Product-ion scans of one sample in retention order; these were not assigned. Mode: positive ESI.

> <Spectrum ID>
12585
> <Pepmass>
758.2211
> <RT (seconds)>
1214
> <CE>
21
149.045,92
221.084,52
239.095,41
281.051,162
299.062,356
341.019,86
344.977,42
355.070,140
359.029,150
415.038,131
429.089,107
503.107,105
587.108,36
758.222,999
//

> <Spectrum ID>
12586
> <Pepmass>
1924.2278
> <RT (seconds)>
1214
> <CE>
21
157.019,826
157.303,853
160.670,935
184.280,916
204.807,844
364.298,819
368.089,834
369.508,789
862.229,845
1766.973,999
1865.147,908
//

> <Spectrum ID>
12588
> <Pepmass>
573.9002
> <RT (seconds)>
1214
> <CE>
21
88.112,999
142.099,920
272.843,991
341.074,966
481.078,959
//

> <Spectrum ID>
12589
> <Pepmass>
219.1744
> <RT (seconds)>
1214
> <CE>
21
72.882,20
82.936,23
122.939,24
162.210,24
177.091,37
214.129,19
219.174,999
//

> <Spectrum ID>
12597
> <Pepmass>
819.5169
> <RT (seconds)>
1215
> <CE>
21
156.139,520
156.174,999
174.887,481
227.008,447
316.985,496
467.030,493
500.671,451
566.839,561
641.190,450
745.522,508
//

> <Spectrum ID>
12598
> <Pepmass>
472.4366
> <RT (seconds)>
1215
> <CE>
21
55.913,374
64.978,540
102.128,999
174.875,416
235.016,445
300.841,427
397.020,479
436.835,493
//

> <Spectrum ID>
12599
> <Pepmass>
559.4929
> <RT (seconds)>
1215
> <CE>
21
106.984,606
170.154,999
353.974,460
371.135,455
379.342,568
396.721,520
496.744,575
511.286,497
543.236,601
//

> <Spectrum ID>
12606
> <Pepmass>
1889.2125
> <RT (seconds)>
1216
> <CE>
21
192.278,795
253.156,789
256.140,804
327.421,772
345.113,976
374.618,898
789.693,999
1360.141,898
//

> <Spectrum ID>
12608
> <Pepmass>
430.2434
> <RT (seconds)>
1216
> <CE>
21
60.081,205
64.977,138
67.987,68
108.866,69
158.964,999
166.875,85
227.835,74
266.259,72
317.694,89
430.242,939
//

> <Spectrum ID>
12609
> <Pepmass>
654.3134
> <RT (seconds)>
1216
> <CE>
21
88.112,999
125.003,150
158.964,247
212.122,147
332.250,143
392.434,166
473.225,168
548.459,156
//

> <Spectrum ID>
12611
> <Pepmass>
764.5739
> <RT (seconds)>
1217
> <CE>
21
102.128,999
764.574,341
//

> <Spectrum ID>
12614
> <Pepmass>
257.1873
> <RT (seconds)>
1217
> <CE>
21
91.911,8
107.930,9
165.162,8
195.013,29
257.188,999
//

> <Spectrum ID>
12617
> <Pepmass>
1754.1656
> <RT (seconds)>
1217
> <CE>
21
244.748,793
409.311,848
467.839,999
498.577,915
1639.748,886
//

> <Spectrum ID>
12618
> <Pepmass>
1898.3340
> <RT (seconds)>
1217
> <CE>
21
160.236,205
169.089,220
173.496,216
203.085,999
533.894,206
976.727,263
1229.143,218
1678.222,291
//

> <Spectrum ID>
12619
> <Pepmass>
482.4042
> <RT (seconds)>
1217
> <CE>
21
89.060,62
108.003,44
119.085,42
133.086,44
283.175,154
318.792,198
319.800,81
363.790,999
364.791,87
381.800,313
422.839,345
423.844,62
456.115,43
482.404,143
//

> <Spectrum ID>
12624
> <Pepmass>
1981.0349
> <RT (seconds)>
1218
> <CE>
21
327.310,943
435.667,815
536.027,826
775.461,721
941.705,958
1074.388,846
1781.874,871
1808.191,999
//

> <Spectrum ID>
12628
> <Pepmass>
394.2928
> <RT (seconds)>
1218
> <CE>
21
56.930,352
149.023,329
150.027,577
209.117,999
315.046,334
//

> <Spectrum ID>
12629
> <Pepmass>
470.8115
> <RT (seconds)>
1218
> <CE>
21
64.977,824
169.006,847
188.044,872
241.956,812
389.420,999
//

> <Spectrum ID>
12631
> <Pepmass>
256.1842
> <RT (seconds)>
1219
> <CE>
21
88.076,6
194.009,39
256.184,999
//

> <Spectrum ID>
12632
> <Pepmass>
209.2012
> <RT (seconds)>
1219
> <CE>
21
149.023,41
209.201,999
//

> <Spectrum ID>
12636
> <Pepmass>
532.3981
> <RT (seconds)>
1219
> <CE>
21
69.915,202
78.096,200
80.032,232
112.044,237
117.872,215
142.123,934
160.197,196
203.085,999
235.285,212
358.799,243
393.009,231
395.660,209
//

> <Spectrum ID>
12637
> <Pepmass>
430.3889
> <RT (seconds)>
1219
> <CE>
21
60.081,146
64.978,104
74.030,63
89.042,59
131.057,59
158.964,999
172.889,62
256.727,58
267.803,68
302.904,67
306.106,58
319.303,71
319.326,63
325.969,67
//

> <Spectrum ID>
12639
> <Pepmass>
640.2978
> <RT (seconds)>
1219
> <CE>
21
102.128,999
106.977,144
118.887,143
340.291,158
503.166,143
508.177,133
//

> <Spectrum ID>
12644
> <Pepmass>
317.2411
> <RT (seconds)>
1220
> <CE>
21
52.931,79
72.056,83
88.096,103
102.128,999
109.948,79
132.082,98
270.022,76
297.954,79
//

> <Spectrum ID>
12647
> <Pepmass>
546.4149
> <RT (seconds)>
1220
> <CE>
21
86.000,401
153.177,391
156.138,999
158.964,442
166.877,463
209.898,439
270.878,431
367.263,374
369.223,501
515.969,475
//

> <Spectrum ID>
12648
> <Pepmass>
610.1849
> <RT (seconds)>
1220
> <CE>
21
96.996,96
281.050,127
355.071,865
369.854,123
386.413,98
405.183,95
438.431,98
537.533,180
555.320,118
590.479,122
610.185,999
//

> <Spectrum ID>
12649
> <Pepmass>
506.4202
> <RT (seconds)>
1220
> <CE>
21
75.109,539
116.107,999
120.049,560
148.925,553
214.944,541
276.265,613
458.118,687
467.276,515
//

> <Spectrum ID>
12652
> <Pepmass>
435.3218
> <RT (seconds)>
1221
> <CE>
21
52.044,396
70.098,328
99.971,351
168.103,362
180.170,393
188.117,357
205.808,395
391.444,408
435.325,999
//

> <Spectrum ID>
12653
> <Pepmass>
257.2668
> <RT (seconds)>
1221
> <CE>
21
64.965,9
100.032,9
109.856,12
117.875,10
127.848,10
195.013,28
257.267,999
//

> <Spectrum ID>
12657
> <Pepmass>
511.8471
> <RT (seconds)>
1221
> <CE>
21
58.008,558
73.017,561
89.060,999
118.913,497
214.178,544
219.112,648
406.795,836
454.477,553
//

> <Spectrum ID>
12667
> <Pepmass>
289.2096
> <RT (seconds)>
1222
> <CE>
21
52.744,108
85.525,107
88.112,999
103.136,92
113.767,102
123.558,98
146.969,111
//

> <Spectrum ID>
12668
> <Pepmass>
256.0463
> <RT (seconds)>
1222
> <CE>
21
125.107,78
194.009,726
256.046,999
//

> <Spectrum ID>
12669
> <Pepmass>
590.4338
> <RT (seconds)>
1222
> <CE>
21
68.999,95
102.128,999
170.857,131
330.846,170
337.862,113
349.098,110
416.438,102
437.160,109
466.878,117
472.175,121
579.412,114
590.427,270
//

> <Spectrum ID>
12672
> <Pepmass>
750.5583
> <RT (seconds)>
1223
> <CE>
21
88.112,999
750.558,560
//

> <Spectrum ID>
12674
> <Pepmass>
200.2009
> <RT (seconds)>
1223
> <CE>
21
140.143,342
200.201,999
//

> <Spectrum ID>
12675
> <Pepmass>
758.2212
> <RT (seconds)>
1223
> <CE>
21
102.128,40
149.045,74
221.085,113
239.095,86
281.051,135
299.061,286
341.017,56
355.069,164
359.029,116
415.038,167
429.088,117
503.107,110
682.831,41
758.221,999
//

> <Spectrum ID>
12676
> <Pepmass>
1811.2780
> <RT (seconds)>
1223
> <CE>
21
257.738,866
261.735,661
398.896,668
1108.893,999
1672.101,810
//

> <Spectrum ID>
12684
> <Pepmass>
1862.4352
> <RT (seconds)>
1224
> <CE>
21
175.459,640
200.528,785
201.214,718
222.296,714
244.808,899
308.076,784
340.467,841
472.406,719
865.010,952
1077.093,999
1624.010,757
//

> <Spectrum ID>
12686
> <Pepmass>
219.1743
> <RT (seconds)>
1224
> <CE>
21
49.926,20
60.039,22
94.057,21
96.078,24
103.104,25
219.174,999
//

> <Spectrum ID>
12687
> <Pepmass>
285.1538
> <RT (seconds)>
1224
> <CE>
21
77.981,78
116.966,441
144.037,104
159.013,704
195.139,93
201.060,552
241.092,230
243.107,760
285.154,999
//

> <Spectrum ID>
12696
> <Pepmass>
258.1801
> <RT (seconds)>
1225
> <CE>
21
115.849,33
137.959,31
144.024,31
196.005,104
229.031,39
258.179,999
//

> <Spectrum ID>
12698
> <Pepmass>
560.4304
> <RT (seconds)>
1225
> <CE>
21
139.957,669
170.154,999
208.877,652
235.774,624
408.694,735
453.203,734
511.927,692
558.083,686
//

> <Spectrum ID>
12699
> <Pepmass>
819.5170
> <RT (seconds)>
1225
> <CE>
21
118.967,473
144.179,522
156.175,999
157.110,440
544.772,542
675.060,468
//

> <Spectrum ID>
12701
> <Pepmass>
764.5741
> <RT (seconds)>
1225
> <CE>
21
102.128,999
764.574,375
//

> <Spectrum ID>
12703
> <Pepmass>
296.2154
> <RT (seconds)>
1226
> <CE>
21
125.107,201
207.186,440
296.215,999
//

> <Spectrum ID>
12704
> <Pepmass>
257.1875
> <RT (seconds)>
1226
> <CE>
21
85.026,8
130.059,10
167.964,8
195.012,19
196.005,9
257.188,999
//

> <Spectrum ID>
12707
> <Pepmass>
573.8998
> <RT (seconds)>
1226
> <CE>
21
226.179,889
341.368,999
372.727,817
416.015,869
426.483,823
557.898,999
//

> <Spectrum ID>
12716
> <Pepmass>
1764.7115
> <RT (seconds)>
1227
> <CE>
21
202.090,999
328.630,594
416.847,672
466.860,641
468.730,564
531.032,621
565.041,633
734.039,609
1472.759,723
//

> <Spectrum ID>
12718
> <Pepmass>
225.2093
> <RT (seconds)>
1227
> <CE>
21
88.112,125
94.877,73
100.112,792
102.128,999
//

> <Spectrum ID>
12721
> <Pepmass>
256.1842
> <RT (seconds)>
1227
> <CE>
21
125.107,6
194.009,40
256.184,999
//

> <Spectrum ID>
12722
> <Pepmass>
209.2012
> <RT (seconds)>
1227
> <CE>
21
149.023,39
167.034,6
209.201,999
//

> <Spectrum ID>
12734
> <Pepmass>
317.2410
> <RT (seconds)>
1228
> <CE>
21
86.996,81
102.128,999
175.904,81
//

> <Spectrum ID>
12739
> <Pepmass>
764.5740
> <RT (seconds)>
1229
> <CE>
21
102.128,999
103.131,309
202.090,218
252.844,117
295.918,115
329.334,131
//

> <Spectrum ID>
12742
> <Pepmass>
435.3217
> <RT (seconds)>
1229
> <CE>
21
74.991,241
89.079,194
162.135,193
303.144,198
422.300,190
435.326,999
//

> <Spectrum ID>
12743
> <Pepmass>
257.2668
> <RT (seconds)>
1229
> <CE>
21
132.973,11
135.886,11
194.009,13
195.013,33
196.005,21
206.938,10
248.303,11
257.267,999
//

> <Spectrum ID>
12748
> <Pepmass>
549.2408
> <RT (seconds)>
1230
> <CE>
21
91.128,810
164.036,801
220.756,915
227.921,865
262.005,847
355.913,883
368.195,921
369.940,811
413.262,999
//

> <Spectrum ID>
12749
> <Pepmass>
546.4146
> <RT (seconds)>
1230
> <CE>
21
63.900,370
73.912,377
95.873,340
96.853,340
103.005,343
132.902,392
156.138,999
280.774,353
309.775,360
530.631,466
//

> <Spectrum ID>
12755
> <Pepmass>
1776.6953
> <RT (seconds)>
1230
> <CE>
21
175.639,833
185.215,772
247.542,810
263.721,999
343.918,894
359.187,778
416.241,766
426.468,756
496.074,782
520.825,918
717.184,951
1015.386,947
1062.587,825
1357.799,846
//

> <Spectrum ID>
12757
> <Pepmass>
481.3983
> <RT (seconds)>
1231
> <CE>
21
318.793,167
319.800,71
336.802,42
362.798,42
363.790,999
381.801,268
422.839,573
422.873,42
440.852,77
//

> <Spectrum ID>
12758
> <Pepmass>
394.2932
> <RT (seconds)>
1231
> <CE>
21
85.876,333
151.027,457
209.117,999
394.297,486
//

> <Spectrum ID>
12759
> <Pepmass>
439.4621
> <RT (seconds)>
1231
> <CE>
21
82.025,896
125.044,916
138.143,928
165.890,909
183.938,999
259.977,852
286.683,936
348.383,948
//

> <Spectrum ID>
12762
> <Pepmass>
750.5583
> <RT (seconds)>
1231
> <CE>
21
88.112,999
750.558,554
//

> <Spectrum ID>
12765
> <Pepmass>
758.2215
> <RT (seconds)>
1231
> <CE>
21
88.112,43
149.045,99
221.084,62
225.043,48
239.096,82
281.051,104
299.062,285
341.019,74
355.070,138
359.029,163
415.037,193
429.089,119
503.108,136
758.221,999
//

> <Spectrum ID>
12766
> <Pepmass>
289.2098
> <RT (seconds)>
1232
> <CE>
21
85.931,104
88.112,999
152.122,96
178.078,107
//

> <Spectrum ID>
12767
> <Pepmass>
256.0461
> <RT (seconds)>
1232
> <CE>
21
125.107,89
174.106,82
194.009,646
256.046,999
//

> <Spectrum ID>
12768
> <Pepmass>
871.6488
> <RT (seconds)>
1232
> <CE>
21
167.090,84
201.049,85
209.201,999
214.931,82
443.052,86
625.097,108
858.236,95
//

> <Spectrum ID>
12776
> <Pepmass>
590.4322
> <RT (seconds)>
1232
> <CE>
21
102.128,999
122.954,129
268.713,150
319.744,191
330.846,171
378.166,137
590.432,316
//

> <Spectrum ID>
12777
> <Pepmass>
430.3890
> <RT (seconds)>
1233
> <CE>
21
60.081,267
64.978,140
91.007,70
139.137,66
158.964,999
160.822,70
205.864,75
209.198,68
352.181,71
//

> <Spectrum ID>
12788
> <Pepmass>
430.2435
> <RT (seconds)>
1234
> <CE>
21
60.081,214
64.977,150
69.998,78
98.984,88
102.003,79
151.998,72
158.964,999
304.856,72
360.029,81
382.444,67
430.242,890
//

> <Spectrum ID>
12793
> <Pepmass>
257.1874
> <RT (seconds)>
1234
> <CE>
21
81.074,8
194.009,9
195.013,19
196.005,12
203.086,42
257.188,999
//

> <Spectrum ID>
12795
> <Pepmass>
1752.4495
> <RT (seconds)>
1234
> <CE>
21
190.094,938
226.455,838
246.089,740
326.463,885
338.159,815
486.585,857
859.023,999
960.459,960
//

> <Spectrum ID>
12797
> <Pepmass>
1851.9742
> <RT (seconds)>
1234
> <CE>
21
202.090,999
221.107,681
257.804,697
259.309,667
396.484,871
513.328,949
542.644,816
668.216,723
756.539,778
884.327,892
1403.377,906
1633.143,904
//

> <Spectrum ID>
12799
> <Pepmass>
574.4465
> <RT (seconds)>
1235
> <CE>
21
68.976,169
100.962,163
105.853,156
118.125,163
120.902,166
203.086,999
285.310,167
346.408,189
390.416,174
532.432,207
//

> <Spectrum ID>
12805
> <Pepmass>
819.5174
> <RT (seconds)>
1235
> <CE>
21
89.059,932
94.895,744
301.235,874
522.681,999
609.571,990
751.071,960
800.982,959
//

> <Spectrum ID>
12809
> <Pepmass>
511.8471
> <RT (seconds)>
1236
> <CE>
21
76.878,521
89.060,999
120.915,519
130.142,480
133.087,823
272.292,564
292.742,555
406.793,839
446.501,719
462.054,802
508.838,597
//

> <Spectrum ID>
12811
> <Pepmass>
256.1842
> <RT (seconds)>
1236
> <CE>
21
125.107,6
194.009,39
256.184,999
//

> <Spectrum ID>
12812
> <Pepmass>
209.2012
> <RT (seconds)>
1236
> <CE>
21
149.023,40
209.201,999
//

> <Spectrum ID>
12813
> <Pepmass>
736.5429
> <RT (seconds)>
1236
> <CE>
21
81.063,28
83.051,30
133.047,30
551.328,71
607.393,89
663.452,138
736.543,999
//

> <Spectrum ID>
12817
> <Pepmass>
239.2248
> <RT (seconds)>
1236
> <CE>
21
102.128,999
104.002,88
119.934,97
150.947,86
219.187,85
//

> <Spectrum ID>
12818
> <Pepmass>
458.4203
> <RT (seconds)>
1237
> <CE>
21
64.903,903
72.033,930
117.037,946
153.826,942
210.161,892
287.256,916
300.843,957
319.194,999
383.231,881
387.766,954
//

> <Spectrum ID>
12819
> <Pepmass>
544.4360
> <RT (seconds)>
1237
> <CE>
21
73.995,288
96.935,329
158.965,334
173.827,302
214.044,328
227.084,999
258.731,318
298.842,324
352.766,316
354.022,326
//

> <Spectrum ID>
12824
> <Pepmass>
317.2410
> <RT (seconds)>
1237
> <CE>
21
56.012,84
60.039,71
102.128,999
//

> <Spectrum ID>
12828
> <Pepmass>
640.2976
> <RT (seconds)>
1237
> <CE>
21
94.107,190
102.128,999
446.265,202
486.500,199
//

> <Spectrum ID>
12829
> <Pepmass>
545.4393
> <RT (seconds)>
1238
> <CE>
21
121.870,952
145.118,814
224.019,999
239.793,917
470.269,973
//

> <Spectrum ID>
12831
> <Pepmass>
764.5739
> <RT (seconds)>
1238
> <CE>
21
102.128,999
764.573,399
//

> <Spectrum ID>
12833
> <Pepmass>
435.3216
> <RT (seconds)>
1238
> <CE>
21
104.012,325
186.075,338
201.053,265
204.830,312
401.118,270
421.722,304
435.327,999
//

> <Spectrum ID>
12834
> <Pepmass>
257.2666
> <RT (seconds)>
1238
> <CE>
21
78.062,12
104.040,9
134.963,11
141.121,9
173.031,10
195.012,21
196.005,10
257.267,999
//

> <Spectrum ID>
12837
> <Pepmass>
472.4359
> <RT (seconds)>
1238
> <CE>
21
56.935,359
61.950,262
67.014,329
80.113,282
93.996,348
102.128,999
207.206,359
//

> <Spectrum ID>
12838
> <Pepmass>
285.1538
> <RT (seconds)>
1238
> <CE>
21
116.966,393
159.013,599
196.949,94
201.060,477
241.091,320
243.107,698
285.154,999
//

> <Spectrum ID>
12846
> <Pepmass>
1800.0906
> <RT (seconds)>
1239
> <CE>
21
152.195,939
155.318,903
201.872,902
258.903,999
483.085,897
486.536,816
499.225,841
812.576,819
962.396,843
1071.001,977
//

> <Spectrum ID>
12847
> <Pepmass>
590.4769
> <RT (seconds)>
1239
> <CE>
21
90.050,130
91.037,146
102.128,999
116.145,128
330.845,296
375.272,135
388.280,123
491.575,132
//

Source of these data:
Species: Homo sapiens; human cytomegalovirus
Instrument: Thermo Orbitrap Exploris 240
Material: cultured primary fibroblast cells
Strain: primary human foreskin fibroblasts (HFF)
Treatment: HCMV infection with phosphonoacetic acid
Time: 72 hours post infection
Dose: 100 ug/mL
Method: positive mode, reversed phase C18
Study: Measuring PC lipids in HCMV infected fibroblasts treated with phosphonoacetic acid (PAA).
